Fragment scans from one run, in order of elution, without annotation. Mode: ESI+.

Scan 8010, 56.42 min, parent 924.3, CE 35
mass|INTENSITY
267.2|12.35
281.2|7.84
299.0|5.69
325.1|12.29
341.3|37.99
355.1|61.08
356.0|15.65
371.0|21.39
388.9|6.82
428.9|100.00
429.7|45.19
444.6|24.88
463.6|6.25
494.9|5.01
502.4|5.28
503.1|6.48
519.0|18.31
586.5|5.61
650.5|5.30
669.5|7.29
695.8|5.26
715.9|7.07
839.4|8.11
881.7|6.02
887.0|5.44
888.2|42.92
888.9|26.17
889.7|10.02

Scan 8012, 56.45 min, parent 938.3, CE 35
mass|INTENSITY
265.0|1.66
267.1|13.28
281.1|25.20
282.0|5.02
297.0|3.37
298.2|1.44
325.0|25.07
326.1|3.53
327.1|2.69
341.0|53.56
342.1|5.31
355.1|68.02
356.0|8.19
358.1|2.47
358.7|2.50
370.9|46.41
372.0|6.55
415.1|2.69
429.0|100.00
430.0|20.14
444.9|33.33
445.9|4.47
502.8|9.61
503.9|1.83
518.9|6.12
520.0|1.32
888.3|5.65
889.3|6.59

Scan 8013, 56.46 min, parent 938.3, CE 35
mass|INTENSITY
267.0|7.53
268.2|1.52
281.2|19.17
282.2|1.05
295.1|1.41
296.9|3.23
325.1|23.13
326.1|1.51
327.1|2.62
341.1|43.77
342.2|5.81
355.0|58.54
356.1|6.04
357.7|1.39
358.6|2.92
370.9|46.34
372.1|3.90
415.1|3.77
429.0|100.00
430.0|14.07
444.8|35.74
446.0|6.08
502.8|11.53
518.7|5.45
576.7|1.25
650.1|1.41
888.5|15.34
889.6|5.93

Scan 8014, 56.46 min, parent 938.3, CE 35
mass|INTENSITY
267.0|11.18
268.1|7.93
281.1|25.68
282.2|13.68
325.0|31.20
326.1|14.53
327.1|5.59
341.1|55.96
342.1|26.68
342.9|8.62
355.1|79.15
356.1|48.68
357.2|7.61
371.0|47.90
372.0|22.03
373.0|7.37
429.0|99.12
429.9|100.00
430.9|12.99
445.0|40.99
446.0|27.05
446.8|9.55
502.8|9.30
503.9|5.70
518.7|5.38
519.8|7.54
888.8|4.79
889.8|14.67

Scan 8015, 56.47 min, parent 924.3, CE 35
mass|INTENSITY
266.9|8.48
281.0|25.17
325.2|15.01
327.0|4.90
341.0|44.97
355.2|62.74
371.0|21.25
399.3|5.69
409.1|5.29
428.9|100.00
444.9|37.65
462.4|5.96
503.2|9.50
519.0|23.75
576.5|6.12
581.3|4.50
594.3|15.19
619.5|7.84
650.5|8.03
670.8|5.59
686.7|10.03
752.4|9.18
753.4|6.17
865.8|10.92
873.4|6.89
874.2|10.82
888.3|89.55
905.6|7.55

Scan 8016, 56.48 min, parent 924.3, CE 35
mass|INTENSITY
281.2|17.70
283.1|3.76
341.2|35.38
342.1|8.32
355.1|57.81
356.2|19.95
358.1|4.21
358.7|10.07
371.0|26.71
372.2|6.23
415.8|3.04
429.0|100.00
430.1|30.05
445.1|21.73
502.8|15.54
518.7|9.02
576.1|4.06
618.7|4.95
631.4|4.85
650.7|2.85
666.1|2.93
695.5|2.93
775.3|2.99
794.5|4.35
872.4|10.51
875.4|3.32
888.4|42.90
889.4|36.45

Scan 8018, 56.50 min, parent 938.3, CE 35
mass|INTENSITY
267.0|10.50
281.1|21.11
282.1|3.04
296.9|3.06
325.0|29.08
326.0|2.98
327.1|5.03
341.1|52.00
342.0|6.22
355.1|66.46
356.1|10.14
358.4|2.77
370.9|51.46
371.9|9.20
381.9|1.82
415.0|3.02
429.0|100.00
429.9|19.42
444.9|31.76
446.1|3.25
503.0|11.90
504.1|2.08
518.9|5.70
576.8|2.00
887.4|1.37
888.8|5.51
889.5|3.47
917.9|1.39

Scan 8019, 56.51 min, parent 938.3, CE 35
mass|INTENSITY
267.1|11.78
268.1|2.45
281.1|17.59
282.1|2.33
294.9|1.90
296.9|1.85
297.9|1.44
325.2|19.01
326.0|4.17
327.0|2.52
341.1|43.48
342.1|4.72
355.0|61.52
356.1|9.44
358.4|1.64
359.0|1.92
370.9|39.21
371.9|3.28
415.2|2.71
428.9|100.00
430.0|12.71
444.9|28.34
446.0|9.81
502.9|9.64
518.8|6.11
888.1|5.48
888.7|5.39
889.6|4.34

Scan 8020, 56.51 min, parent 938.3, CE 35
mass|INTENSITY
267.2|9.41
268.1|7.19
281.0|27.95
282.1|11.41
325.0|39.26
326.2|16.42
327.0|11.93
341.1|57.91
342.1|30.88
343.0|5.47
355.1|67.43
356.0|46.00
357.1|13.77
370.8|52.10
371.9|23.34
373.0|5.85
428.9|100.00
430.0|86.13
431.0|31.59
445.0|28.59
446.0|29.37
503.0|8.05
504.1|6.34
519.0|5.71
519.9|9.84
889.0|6.41
889.6|17.91
890.4|10.52

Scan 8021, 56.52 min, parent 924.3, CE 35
mass|INTENSITY
267.8|4.09
281.1|5.01
325.1|17.48
341.0|28.17
355.0|43.31
370.9|13.00
415.2|4.63
429.0|100.00
444.8|3.65
486.3|7.64
519.0|9.00
619.3|4.68
642.9|4.76
659.8|4.10
663.5|5.00
671.0|7.56
736.5|3.63
754.8|3.59
796.5|5.68
824.1|6.55
835.8|4.93
837.2|3.78
838.4|4.13
861.5|7.54
886.7|3.50
888.4|76.76
889.2|4.00
905.5|10.85

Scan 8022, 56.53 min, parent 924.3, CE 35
mass|INTENSITY
267.1|3.61
268.1|4.03
281.0|22.60
282.3|8.45
325.1|4.80
326.4|4.74
341.0|33.37
342.0|4.61
355.2|44.87
356.0|14.18
370.9|36.94
374.1|3.61
428.9|100.00
430.0|16.42
445.1|17.18
503.0|4.08
518.8|5.22
561.6|3.89
576.6|6.94
617.5|3.61
687.7|4.76
811.8|3.83
860.7|3.64
875.4|4.11
887.6|7.78
888.5|56.98
889.5|23.74
906.7|4.09

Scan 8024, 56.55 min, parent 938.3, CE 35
mass|INTENSITY
267.0|8.62
268.2|1.70
281.0|18.55
282.1|2.66
297.1|2.36
325.1|30.05
326.1|3.81
327.1|2.47
341.0|50.78
342.1|5.44
355.0|62.60
356.1|11.17
358.6|3.41
370.9|43.99
371.9|5.68
401.1|1.83
415.1|3.00
429.0|100.00
430.0|14.75
444.8|30.76
446.0|4.93
502.8|5.92
504.0|2.68
518.9|6.30
650.1|2.84
888.0|5.73
888.6|6.79
889.6|5.70

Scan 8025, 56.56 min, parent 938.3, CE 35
mass|INTENSITY
267.0|9.18
281.0|18.91
282.2|3.56
297.0|2.02
298.0|2.05
325.1|26.64
326.0|2.67
327.1|5.31
339.1|2.06
341.0|37.67
342.0|5.59
355.1|61.57
356.1|9.25
358.4|2.67
370.9|42.41
372.0|3.38
415.0|3.53
428.9|100.00
430.1|11.66
444.9|35.69
445.9|3.94
502.9|10.41
518.4|5.60
519.1|2.08
576.7|2.27
888.3|10.49
889.0|9.47
889.6|1.82

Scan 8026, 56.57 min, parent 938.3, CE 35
mass|INTENSITY
267.1|10.87
281.2|28.34
282.1|10.27
283.0|7.51
325.1|32.08
326.1|14.14
327.2|6.82
341.1|57.28
342.1|24.51
343.1|6.95
355.1|78.52
356.0|35.67
357.0|7.44
370.1|5.16
370.9|44.21
371.8|32.18
373.0|8.69
429.0|100.00
430.0|94.29
431.1|17.10
444.9|25.46
445.9|19.91
502.9|6.14
503.9|20.80
518.9|7.75
519.8|9.67
889.0|6.08
889.7|9.99

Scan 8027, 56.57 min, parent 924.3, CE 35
mass|INTENSITY
265.0|7.95
267.1|18.97
281.2|9.23
325.1|22.19
327.1|14.16
341.0|22.23
354.9|74.61
358.3|9.97
371.0|25.17
381.7|10.74
400.0|10.96
415.0|18.40
429.0|88.92
445.0|40.48
502.7|32.57
518.8|12.81
526.5|10.96
631.9|8.66
643.5|17.31
723.3|8.11
775.9|15.36
812.5|7.57
839.2|15.93
849.8|16.82
870.0|12.56
873.7|8.33
888.3|100.00
889.1|10.93

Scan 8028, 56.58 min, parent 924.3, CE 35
mass|INTENSITY
281.2|20.96
282.2|6.04
298.1|5.15
325.1|18.10
326.0|5.00
339.0|9.16
340.9|32.40
341.9|15.71
355.2|49.12
356.1|20.85
370.9|10.30
371.6|5.64
407.0|4.90
429.0|100.00
430.0|34.72
444.8|13.66
503.3|15.56
518.9|12.84
563.9|5.60
567.3|8.33
604.1|5.94
635.4|6.65
647.3|5.14
718.9|5.29
839.7|20.43
879.9|7.53
888.4|68.51
889.7|24.77

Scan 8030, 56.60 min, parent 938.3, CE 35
mass|INTENSITY
265.2|2.31
267.0|9.36
281.1|23.23
282.2|1.84
325.1|24.77
326.2|5.94
327.1|2.96
328.0|2.01
341.0|46.19
342.0|6.12
355.0|68.65
356.0|9.39
358.7|4.53
370.9|39.65
372.0|6.32
415.0|2.58
429.0|100.00
430.0|15.62
444.8|31.93
445.9|5.76
502.9|9.00
518.7|9.98
519.9|2.19
576.8|1.52
650.4|2.31
887.6|2.85
888.5|3.78
889.5|2.95

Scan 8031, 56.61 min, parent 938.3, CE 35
mass|INTENSITY
267.0|9.18
267.9|2.51
281.1|21.92
282.0|3.69
325.0|21.77
326.0|5.48
327.1|3.49
341.1|44.92
342.1|6.38
355.1|46.95
356.1|6.90
358.5|3.68
370.9|41.26
371.9|4.53
415.0|3.38
429.0|100.00
430.0|9.74
444.9|31.88
445.9|7.26
502.9|7.83
518.8|7.30
519.9|1.77
577.0|1.83
650.4|2.22
666.7|2.25
888.1|2.31
888.8|3.42
889.7|6.66

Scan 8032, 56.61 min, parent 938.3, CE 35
mass|INTENSITY
267.1|13.44
268.1|6.41
281.0|16.70
282.2|18.12
325.1|25.88
326.1|17.93
327.1|11.36
341.0|50.78
342.1|30.86
343.1|8.76
355.0|69.29
356.0|40.58
357.2|9.02
358.8|4.79
370.9|36.23
371.9|26.76
372.9|9.95
429.0|100.00
430.0|76.37
431.1|22.03
444.8|31.13
445.9|26.81
447.0|6.50
502.7|4.73
503.8|10.70
519.4|5.00
889.5|20.69
890.5|12.14

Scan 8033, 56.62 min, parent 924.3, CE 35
mass|INTENSITY
267.0|10.64
281.1|7.87
325.1|32.03
339.0|8.72
341.1|36.25
343.4|10.74
355.1|68.51
357.0|8.85
358.8|11.39
370.7|29.32
375.1|7.02
415.2|7.53
429.0|100.00
431.0|7.59
444.9|12.27
503.0|16.38
581.5|7.09
651.5|6.48
659.7|8.70
693.4|14.01
765.7|9.13
821.5|6.10
856.2|7.23
862.7|7.86
864.1|13.20
887.2|6.71
888.0|38.65
888.8|14.98

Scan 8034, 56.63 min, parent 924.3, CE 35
mass|INTENSITY
267.0|5.01
268.0|5.31
281.1|10.72
282.2|5.33
325.1|10.39
341.0|33.64
342.0|6.51
355.2|38.38
356.1|14.26
358.9|5.89
370.5|14.48
371.3|10.48
406.4|6.29
415.0|8.38
428.9|100.00
430.2|52.20
445.0|15.05
446.2|9.56
503.0|13.22
517.6|9.81
518.9|6.87
669.5|6.38
876.8|7.43
880.9|5.45
887.8|16.46
888.6|60.79
889.7|7.17
906.6|7.94

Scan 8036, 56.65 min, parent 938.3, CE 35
mass|INTENSITY
265.2|2.45
267.0|13.64
281.1|20.78
282.3|4.33
294.8|2.62
297.0|4.11
325.1|23.72
326.3|2.95
327.0|4.54
341.0|55.71
342.1|12.02
355.1|79.64
356.0|7.03
358.3|5.38
370.9|43.53
372.0|6.12
415.1|4.78
429.0|100.00
430.0|15.95
444.2|2.74
444.8|33.47
445.9|8.29
502.9|9.93
504.0|3.64
518.8|10.93
592.6|2.76
888.5|11.84
889.5|2.98

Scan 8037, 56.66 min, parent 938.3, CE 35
mass|INTENSITY
265.1|1.57
267.1|7.51
281.2|13.50
282.0|2.12
297.0|3.23
325.0|16.16
326.1|4.92
327.1|4.46
341.0|29.76
342.1|7.53
355.1|50.63
356.1|8.61
358.6|4.03
359.8|1.08
370.9|34.45
371.9|6.83
429.0|100.00
430.1|10.12
444.2|1.20
445.0|26.03
445.9|2.38
502.9|7.04
503.9|2.59
518.8|5.13
519.8|2.25
879.1|1.42
888.4|8.65
889.3|4.47

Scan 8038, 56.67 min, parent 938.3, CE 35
mass|INTENSITY
267.1|6.12
268.1|6.50
281.0|18.13
282.1|7.98
297.6|3.57
325.1|22.06
326.1|12.33
327.0|8.56
341.0|38.94
342.0|26.03
343.0|6.85
355.0|72.95
356.1|34.18
357.1|6.46
370.9|36.21
372.0|26.25
429.0|100.00
430.0|56.49
431.1|10.31
444.8|27.44
445.9|24.77
503.0|7.93
504.1|5.39
504.9|3.67
518.9|3.91
519.7|4.68
889.6|15.47
890.6|5.72

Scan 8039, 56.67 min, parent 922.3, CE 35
mass|INTENSITY
281.0|12.74
297.1|8.98
312.5|10.77
341.1|32.28
355.1|32.64
356.0|13.37
369.5|7.60
386.0|6.38
411.8|6.00
429.1|100.00
444.9|7.01
502.4|8.23
503.4|8.37
527.3|9.28
613.6|6.04
618.6|12.74
637.5|8.83
646.8|7.53
707.3|7.09
797.5|9.11
805.8|13.62
823.6|10.49
863.7|20.50
865.3|5.87
873.9|8.84
888.3|38.18
904.9|12.84
906.3|15.32

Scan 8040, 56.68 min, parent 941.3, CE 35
mass|INTENSITY
267.1|24.33
281.2|36.25
281.9|16.93
283.1|14.27
325.1|32.98
326.1|21.61
327.1|21.36
341.0|45.83
342.2|38.53
343.1|16.22
355.0|68.90
356.1|31.10
357.1|38.48
358.1|22.97
370.9|61.62
371.9|22.13
373.2|9.20
429.0|100.00
430.0|84.91
430.9|65.82
432.1|23.63
444.9|22.19
446.9|21.74
504.1|14.00
890.4|23.50
891.1|15.41
891.8|12.39
923.7|13.02

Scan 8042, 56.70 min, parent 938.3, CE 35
mass|INTENSITY
265.1|2.40
267.1|12.92
268.2|2.41
281.1|21.19
282.2|1.77
285.0|1.33
325.0|22.62
326.2|2.51
327.0|4.96
341.1|44.17
342.1|7.05
355.0|63.18
356.1|4.97
358.3|4.17
370.9|41.72
371.9|7.01
381.2|1.72
415.0|2.29
428.9|100.00
430.1|12.98
444.9|33.67
445.9|3.27
502.9|12.82
518.8|6.19
681.8|1.34
875.4|1.53
888.4|8.95
889.6|4.29

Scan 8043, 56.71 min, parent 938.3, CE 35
mass|INTENSITY
267.1|11.24
281.1|16.04
282.1|2.21
294.9|2.20
297.2|3.40
324.9|24.80
326.1|5.56
327.0|5.41
341.1|44.68
342.0|3.63
355.1|61.33
356.2|4.91
358.7|4.63
370.9|35.96
371.9|6.07
414.9|3.11
428.9|100.00
430.0|14.48
444.3|4.87
444.9|26.34
445.8|3.29
502.8|8.86
518.8|11.75
888.3|5.56
888.9|5.18
889.8|2.95
921.1|2.99
921.9|2.28

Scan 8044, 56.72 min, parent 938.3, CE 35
mass|INTENSITY
266.9|14.69
267.9|8.58
281.2|23.94
282.1|9.55
325.1|21.45
326.1|9.48
327.1|12.63
341.1|44.65
342.1|29.71
343.1|12.52
355.0|54.93
356.1|42.77
357.1|10.74
358.7|4.08
371.0|54.35
371.9|25.07
373.2|10.48
429.1|100.00
430.0|65.72
431.1|26.49
444.9|24.94
445.9|22.12
446.8|9.16
502.6|8.09
503.8|10.62
519.8|6.06
520.9|4.07
889.4|10.93

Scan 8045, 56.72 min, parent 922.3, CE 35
mass|INTENSITY
267.1|15.10
281.2|19.36
327.0|10.95
341.0|47.73
355.0|36.28
371.0|43.16
372.8|20.42
415.1|11.08
429.1|100.00
439.2|19.01
444.8|42.36
502.9|17.54
621.1|15.86
628.6|27.05
643.4|12.24
644.3|11.72
707.3|10.49
717.9|12.63
726.3|13.32
727.1|14.05
736.3|30.32
834.4|11.85
836.6|10.99
839.9|11.76
856.5|11.36
888.3|87.01
888.9|16.28
906.7|14.90

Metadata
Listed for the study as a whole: Physcomitrium patens, blank sample
Mass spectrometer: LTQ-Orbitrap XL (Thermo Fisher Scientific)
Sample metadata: tissue: gametophore; strain: Gransden; treatment: control; organism: Physcomitrium patens
Project: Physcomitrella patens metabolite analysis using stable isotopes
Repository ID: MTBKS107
